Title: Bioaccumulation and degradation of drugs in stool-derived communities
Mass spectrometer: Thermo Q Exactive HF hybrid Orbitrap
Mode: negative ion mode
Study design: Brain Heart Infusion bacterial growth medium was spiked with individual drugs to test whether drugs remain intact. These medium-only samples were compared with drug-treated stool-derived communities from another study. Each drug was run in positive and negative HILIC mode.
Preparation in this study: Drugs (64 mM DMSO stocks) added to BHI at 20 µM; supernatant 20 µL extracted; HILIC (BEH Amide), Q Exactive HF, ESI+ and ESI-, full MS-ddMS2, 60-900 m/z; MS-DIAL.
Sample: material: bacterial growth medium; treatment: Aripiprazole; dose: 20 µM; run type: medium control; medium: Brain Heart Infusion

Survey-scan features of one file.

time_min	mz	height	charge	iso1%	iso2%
0.34	115.920	1.3e6	-	-	-
0.34	100.933	1.2e6	-	-	-
0.34	187.941	1.1e6	-	-	-
0.34	173.926	8.2e5	-	-	-
0.34	299.919	7.5e5	1	12	-
0.34	144.923	7.2e5	-	-	-
0.34	102.948	5.1e5	-	-	-
0.34	232.931	5.1e5	1	17	-
0.34	362.876	4.9e5	1	26	-
0.34	129.936	2.9e5	-	-	-
0.34	163.897	2.9e5	-	-	-
0.34	218.929	2.8e5	-	-	-
0.34	229.937	2.7e5	-	-	-
0.34	146.965	2.6e5	-	-	-
0.34	221.903	2.6e5	-	-	-
0.34	150.941	2.2e5	-	-	-
0.34	134.894	2.2e5	-	-	-
0.34	267.848	2.2e5	-	-	-
0.34	136.909	1.6e5	-	-	-
0.34	188.942	1.5e5	-	-	-
0.34	170.870	1.5e5	-	-	-
0.34	321.872	1.4e5	-	-	-
0.34	207.918	1.3e5	-	-	-
0.34	231.033	4.0e5	-	-	-
0.34	282.959	3.3e5	-	-	-
0.34	180.899	3.0e5	-	-	-
0.34	215.033	1.8e5	-	-	-
0.34	277.021	1.7e5	-	-	-
0.34	228.070	1.3e5	-	-	-
0.35	258.916	3.7e5	-	-	-
0.35	135.970	3.1e5	-	-	-
0.35	188.933	2.8e5	-	-	-
0.35	240.911	2.4e5	-	-	-
0.35	336.859	2.2e5	-	-	-
0.35	113.008	1.9e5	-	-	-
0.35	128.959	1.7e5	-	-	-
0.35	180.973	1.5e5	-	-	-
0.35	140.985	1.5e5	-	-	-
0.36	203.002	6.0e5	-	-	-
0.36	587.383	2.8e5	-	-	-
0.36	326.903	1.5e5	-	-	-
0.36	188.986	2.2e5	-	-	-
0.37	233.155	5.5e5	1	14	-
0.37	180.030	3.7e5	-	-	-
0.37	220.147	3.3e5	-	-	-
0.37	250.145	1.8e5	-	-	-
0.38	603.377	1.4e5	-	-	-
0.39	365.216	9.5e5	-	-	-
0.39	567.392	8.1e5	1	40	-
0.39	381.211	6.3e5	1	22	-
0.39	239.129	5.7e5	-	-	-
0.39	223.134	2.4e5	-	-	-
0.39	583.387	2.2e5	-	-	-
0.39	547.017	1.4e6	1	24	48
0.39	545.019	7.7e5	-	-	-
0.39	265.148	4.7e5	-	-	-
0.39	395.244	1.6e5	-	-	-
0.40	61.987	1.4e6	-	-	-
0.40	365.247	6.6e5	-	-	-
0.40	118.050	6.4e5	-	-	-
0.40	387.115	4.7e5	1	18	-
0.40	104.034	4.4e5	-	-	-
0.40	179.056	4.2e5	-	-	-
0.40	141.045	3.2e5	-	-	-
0.40	667.534	2.9e5	-	-	-
0.40	196.007	2.8e5	-	-	-
0.40	470.198	1.8e5	-	-	-
0.40	187.108	1.3e5	-	-	-
0.41	150.019	1.4e6	-	-	-
0.41	309.171	9.0e5	-	-	-
0.41	194.118	7.2e5	-	-	-
0.41	186.056	2.5e5	-	-	-
0.41	241.145	1.6e5	-	-	-
0.41	293.176	1.4e6	1	17	-
0.41	141.001	1.3e6	-	-	-
0.41	180.066	1.1e6	-	-	-
0.41	214.087	8.9e5	-	-	-
0.41	367.231	8.3e5	1	25	-
0.41	276.124	6.5e5	-	-	-
0.41	198.150	6.5e5	-	-	-
0.41	166.087	5.1e5	-	-	-
0.41	135.044	4.8e5	-	-	-
0.41	253.145	3.2e5	-	-	-
0.41	305.023	2.9e5	-	-	-
0.41	291.008	2.3e5	-	-	-
0.41	319.039	1.8e5	-	-	-
0.41	211.134	1.4e5	-	-	-
0.41	202.050	1.4e5	-	-	-
0.41	253.011	1.4e5	-	-	-
0.41	301.048	1.3e5	-	-	-
0.41	160.040	1.3e5	-	-	-
0.42	149.024	1.5e6	-	-	-
0.42	204.066	1.5e6	-	-	-
0.42	172.040	1.3e6	-	-	-
0.42	164.035	1.2e6	-	-	-
0.42	181.050	1.1e6	-	-	-
0.42	123.008	1.1e6	-	-	-
0.42	223.020	9.0e5	-	-	-
0.42	209.004	8.7e5	-	-	-
0.42	146.045	8.6e5	-	-	-
0.42	176.998	8.2e5	-	-	-
0.42	299.161	8.0e5	-	-	-
0.42	241.010	7.5e5	-	-	-
0.42	191.013	7.5e5	-	-	-
0.42	215.038	7.4e5	-	-	-
0.42	313.177	7.3e5	-	-	-
0.42	172.080	7.2e5	-	-	-
0.42	291.200	6.8e5	-	-	-
0.42	173.093	6.6e5	-	-	-
0.42	121.053	6.5e5	-	-	-
0.42	184.134	6.2e5	-	-	-
0.42	214.108	6.1e5	-	-	-
0.42	92.995	5.9e5	-	-	-
0.42	228.160	5.7e5	-	-	-
0.42	121.003	4.8e5	-	-	-
0.42	273.017	4.8e5	-	-	-
0.42	205.029	4.6e5	-	-	-
0.42	255.026	4.6e5	-	-	-
0.42	179.035	4.3e5	-	-	-
0.42	262.145	4.2e5	-	-	-
0.42	109.029	4.0e5	-	-	-
0.42	193.086	4.0e5	-	-	-
0.42	483.103	3.5e5	-	-	-
0.42	341.208	3.3e5	-	-	-
0.42	237.035	3.2e5	-	-	-
0.42	259.001	3.1e5	-	-	-
0.42	239.015	3.0e5	-	-	-
0.42	225.149	3.0e5	-	-	-
0.42	485.101	2.9e5	-	-	-
0.42	173.023	2.9e5	-	-	-
0.42	299.016	2.8e5	-	-	-
0.42	188.071	2.7e5	-	-	-
0.42	301.012	2.7e5	-	-	-
0.42	251.015	2.6e5	-	-	-
0.42	226.995	2.5e5	-	-	-
0.42	207.009	2.5e5	-	-	-
0.42	269.140	2.5e5	-	-	-
0.42	141.016	2.5e5	-	-	-
0.42	269.006	2.5e5	-	-	-
0.42	319.231	2.5e5	-	-	-
0.42	204.993	2.4e5	-	-	-
0.42	315.028	2.4e5	-	-	-
0.42	331.023	2.4e5	-	-	-
0.42	271.022	2.3e5	-	-	-
0.42	333.018	2.3e5	-	-	-
0.42	227.129	2.3e5	-	-	-
0.42	264.012	2.3e5	-	-	-
0.42	219.008	2.1e5	-	-	-
0.42	287.033	2.1e5	-	-	-
0.42	221.024	2.1e5	-	-	-
0.42	283.021	1.9e5	-	-	-
0.42	236.999	1.9e5	-	-	-
0.42	323.014	1.9e5	-	-	-
0.42	395.035	1.8e5	-	-	-
0.42	313.032	1.8e5	-	-	-
0.42	281.026	1.8e5	-	-	-
0.42	381.019	1.8e5	-	-	-
0.42	224.999	1.8e5	-	-	-
0.42	257.006	1.8e5	-	-	-
0.42	303.028	1.8e5	-	-	-
0.42	168.963	1.8e5	-	-	-
0.42	289.012	1.8e5	-	-	-
0.42	157.011	1.7e5	-	-	-
0.42	319.003	1.7e5	-	-	-
0.42	171.007	1.7e5	-	-	-
0.42	248.960	1.7e5	-	-	-
0.42	299.198	1.7e5	-	-	-
0.42	317.007	1.6e5	-	-	-
0.42	152.996	1.5e5	-	-	-
0.42	351.009	1.5e5	-	-	-
0.42	347.034	1.5e5	-	-	-
0.42	295.041	1.5e5	-	-	-
0.42	353.025	1.5e5	-	-	-
0.42	267.010	1.4e5	-	-	-
0.42	297.037	1.4e5	-	-	-
0.42	259.192	1.4e5	-	-	-
0.42	285.000	1.4e5	-	-	-
0.42	215.165	1.4e5	-	-	-
0.42	321.018	1.3e5	-	-	-
0.43	249.153	1.3e6	-	-	-
0.43	144.991	1.3e6	-	-	-
0.43	186.040	1.0e6	-	-	-
0.43	277.184	1.0e6	1	15	-
0.43	153.022	9.4e5	-	-	-
0.43	174.056	9.3e5	-	-	-
0.43	311.169	9.0e5	1	18	-
0.43	217.018	8.4e5	-	-	-
0.43	325.185	8.3e5	1	19	-
0.43	135.970	7.9e5	-	-	-
0.43	226.018	7.6e5	-	-	-
0.43	153.019	7.4e5	-	-	-
0.43	428.186	7.3e5	1	23	-
0.43	235.926	7.1e5	-	-	-
0.43	201.022	6.5e5	-	-	-
0.43	224.935	5.8e5	-	-	-
0.43	249.985	5.5e5	-	-	-
0.43	172.991	5.2e5	-	-	-
0.43	128.996	5.1e5	-	-	-
0.43	354.240	5.1e5	-	-	-
0.43	299.919	4.3e5	-	-	-
0.43	329.234	3.9e5	-	-	-
0.43	305.216	3.7e5	-	-	-
0.43	165.019	3.4e5	-	-	-
0.43	297.153	3.1e5	-	-	-
0.43	230.013	3.1e5	-	-	-
0.43	188.002	3.1e5	-	-	-
0.43	339.200	2.9e5	-	-	-
0.43	230.946	2.9e5	-	-	-
0.43	239.997	2.8e5	-	-	-
0.43	293.049	2.6e5	-	-	-
0.43	212.002	2.5e5	-	-	-
0.43	252.948	2.3e5	-	-	-
0.43	282.959	2.3e5	-	-	-
0.43	309.044	2.2e5	-	-	-
0.43	175.002	1.9e5	-	-	-
0.43	249.019	1.8e5	-	-	-
0.43	349.013	1.8e5	-	-	-
0.43	451.293	1.6e5	-	-	-
0.43	247.120	1.5e5	-	-	-
0.43	165.066	1.4e5	-	-	-
0.43	189.931	1.4e5	-	-	-
0.43	173.003	1.3e5	-	-	-
0.43	445.032	1.3e5	-	-	-
0.43	87.924	1.3e5	-	-	-
0.44	183.848	8.6e5	-	-	-
0.44	185.845	4.9e5	-	-	-
0.44	167.046	3.2e5	-	-	-
0.44	96.959	2.5e5	-	-	-
0.44	128.948	9.4e5	-	-	-
0.44	213.070	8.7e5	-	-	-
0.44	175.061	7.1e5	-	-	-
0.44	173.926	3.1e5	-	-	-
0.44	151.051	3.0e5	-	-	-
0.44	268.110	1.6e5	-	-	-
0.44	437.291	1.3e5	-	-	-
0.45	94.994	1.2e6	-	-	-
0.45	187.861	8.8e5	-	-	-
0.45	189.858	6.2e5	-	-	-
0.45	130.943	5.4e5	-	-	-
0.45	117.019	4.0e5	-	-	-
0.45	257.819	2.9e5	-	-	-
0.45	255.822	2.7e5	-	-	-
0.45	99.925	1.9e5	-	-	-
0.45	248.922	1.9e5	-	-	-
0.45	139.006	1.9e5	-	-	-
0.45	277.062	1.8e5	-	-	-
0.45	292.107	1.6e5	-	-	-
0.45	221.903	1.4e5	-	-	-
0.46	242.013	6.3e5	-	-	-
0.46	123.008	6.2e5	-	-	-
0.46	164.836	4.8e5	-	-	-
0.46	166.087	3.9e5	-	-	-
0.46	146.965	3.7e5	-	-	-
0.46	129.019	3.5e5	-	-	-
0.46	180.899	3.3e5	-	-	-
0.46	128.959	2.2e5	-	-	-
0.46	170.870	1.8e5	-	-	-
0.46	134.865	1.4e5	-	-	-
0.46	159.011	1.4e5	-	-	-
0.46	119.946	1.4e5	-	-	-
0.46	231.089	1.4e6	1	12	-
0.46	116.928	1.1e6	-	-	-
0.46	421.187	5.0e5	1	25	-
0.46	215.033	3.9e5	-	-	-
0.46	115.003	3.3e5	-	-	-
0.46	167.931	3.1e5	-	-	-
0.46	140.985	2.9e5	-	-	-
0.46	240.911	2.7e5	-	-	-
0.46	225.061	2.5e5	-	-	-
0.46	204.028	2.3e5	-	-	-
0.46	261.078	2.0e5	-	-	-
0.46	136.909	1.7e5	-	-	-
0.46	102.956	1.7e5	-	-	-
0.46	377.086	1.7e5	-	-	-
0.46	411.158	1.5e5	-	-	-
0.46	99.044	1.4e5	-	-	-
0.46	233.930	1.4e5	-	-	-
0.46	129.975	1.4e5	-	-	-
0.47	214.087	1.2e6	-	-	-
0.47	222.113	5.7e5	-	-	-
0.47	189.040	5.6e5	-	-	-
0.47	256.192	3.5e5	-	-	-
0.47	154.050	2.3e5	-	-	-
0.47	199.108	2.1e5	-	-	-
0.47	318.124	2.0e5	-	-	-
0.48	208.098	1.2e6	1	13	-
0.48	172.080	1.1e6	-	-	-
0.48	173.081	9.9e5	-	-	-
0.48	184.134	8.7e5	-	-	-
0.48	276.124	8.0e5	1	15	-
0.48	152.071	2.8e5	-	-	-
0.48	291.106	2.3e5	-	-	-
0.48	216.070	1.8e5	-	-	-
0.48	217.030	1.7e5	-	-	-
0.48	274.109	1.6e5	-	-	-
0.49	116.071	1.5e6	1	6	-
0.49	159.102	1.2e6	-	-	-
0.49	138.055	1.1e6	-	-	-
0.49	313.177	1.0e6	1	15	-
0.49	228.160	9.6e5	-	-	-
0.49	226.108	8.4e5	1	14	-
0.49	260.096	5.6e5	-	-	-
0.49	194.082	4.4e5	-	-	-
0.49	262.109	3.8e5	-	-	-
0.49	112.040	3.5e5	-	-	-
0.49	170.118	3.4e5	-	-	-
0.49	158.064	3.2e5	-	-	-
0.49	325.966	2.6e5	-	-	-
0.49	256.098	2.6e5	-	-	-
0.49	285.071	2.4e5	-	-	-
0.49	171.066	2.1e5	-	-	-
0.49	327.963	1.8e5	-	-	-
0.49	284.114	1.7e5	-	-	-
0.49	268.081	9.0e5	1	16	-
0.49	115.039	5.5e5	-	-	-
0.49	182.118	3.1e5	-	-	-
0.49	258.051	2.5e5	-	-	-
0.49	242.082	2.4e5	-	-	-
0.49	380.157	2.2e5	-	-	-
0.49	206.064	2.1e5	-	-	-
0.49	325.176	2.1e5	-	-	-
0.49	169.050	1.9e5	-	-	-
0.49	456.229	1.8e5	-	-	-
0.49	335.138	1.6e5	-	-	-
0.49	251.140	1.4e5	-	-	-
0.49	229.144	1.3e5	-	-	-
0.50	214.145	1.1e6	1	14	-
0.50	190.087	8.1e5	1	16	-
0.50	401.193	7.6e5	1	24	-
0.50	212.093	6.3e5	-	-	-
0.50	341.021	5.9e5	1	15	-
0.50	98.024	5.3e5	-	-	-
0.50	283.076	4.6e5	-	-	-
0.50	300.018	3.4e5	-	-	-
0.50	423.175	2.9e5	-	-	-
0.50	500.262	2.9e5	-	-	-
0.50	168.102	2.6e5	-	-	-
0.50	186.041	2.4e5	-	-	-
0.50	157.086	2.4e5	-	-	-
0.50	332.136	2.2e5	-	-	-
0.50	353.101	1.9e5	-	-	-
0.50	114.092	1.7e5	-	-	-
0.50	295.016	1.6e5	-	-	-
0.50	233.043	1.3e5	-	-	-
0.50	246.081	1.3e5	-	-	-
0.51	239.140	1.3e6	1	12	-
0.51	401.230	7.7e5	1	28	-
0.51	262.145	7.5e5	1	15	-
0.51	145.086	5.2e5	-	-	-
0.51	128.107	3.9e5	-	-	-
0.51	138.027	3.4e5	-	-	-
0.51	178.051	3.4e5	-	-	-
0.51	248.093	3.0e5	-	-	-
0.51	130.033	2.9e5	-	-	-
0.51	387.178	2.7e5	-	-	-
0.51	194.046	2.2e5	-	-	-
0.51	239.997	2.2e5	-	-	-
0.51	129.038	1.8e5	-	-	-
0.51	216.088	1.8e5	-	-	-
0.51	347.161	1.8e5	-	-	-
0.51	327.006	1.6e5	-	-	-
0.51	201.090	1.5e5	-	-	-
0.51	125.060	1.5e5	-	-	-
0.51	369.167	1.4e5	-	-	-
0.51	286.149	1.3e5	-	-	-
0.51	162.055	1.0e6	1	11	-
0.51	153.022	5.0e5	-	-	-
0.51	387.214	3.2e5	-	-	-
0.51	314.123	3.0e5	-	-	-
0.51	248.129	2.5e5	-	-	-
0.51	268.117	2.4e5	-	-	-
0.51	269.060	2.4e5	-	-	-
0.51	435.214	2.1e5	-	-	-
0.51	236.105	1.9e5	-	-	-
0.51	246.117	1.5e5	-	-	-
0.51	331.134	1.5e5	-	-	-
0.52	172.061	1.1e6	-	-	-
0.52	197.045	7.4e5	-	-	-
0.52	256.119	2.5e5	-	-	-
0.52	201.113	2.4e5	-	-	-
0.52	181.061	2.1e5	-	-	-
0.52	210.113	1.3e5	-	-	-
0.53	343.049	1.0e6	-	-	-
0.53	128.948	1.0e6	-	-	-
0.53	225.124	8.7e5	1	12	-
0.53	354.240	8.7e5	1	20	-
0.53	255.172	6.5e5	-	-	-
0.53	163.040	6.4e5	-	-	-
0.53	157.050	6.3e5	-	-	-
0.53	259.192	5.0e5	-	-	-
0.53	244.098	4.6e5	-	-	-
0.53	214.072	4.4e5	-	-	-
0.53	199.058	4.2e5	-	-	-
0.53	174.059	4.0e5	-	-	-
0.53	391.035	3.9e5	-	-	-
0.53	370.069	3.7e5	-	-	-
0.53	194.997	3.4e5	-	-	-
0.53	230.996	3.2e5	-	-	-
0.53	435.033	3.0e5	-	-	-
0.53	269.187	2.6e5	-	-	-
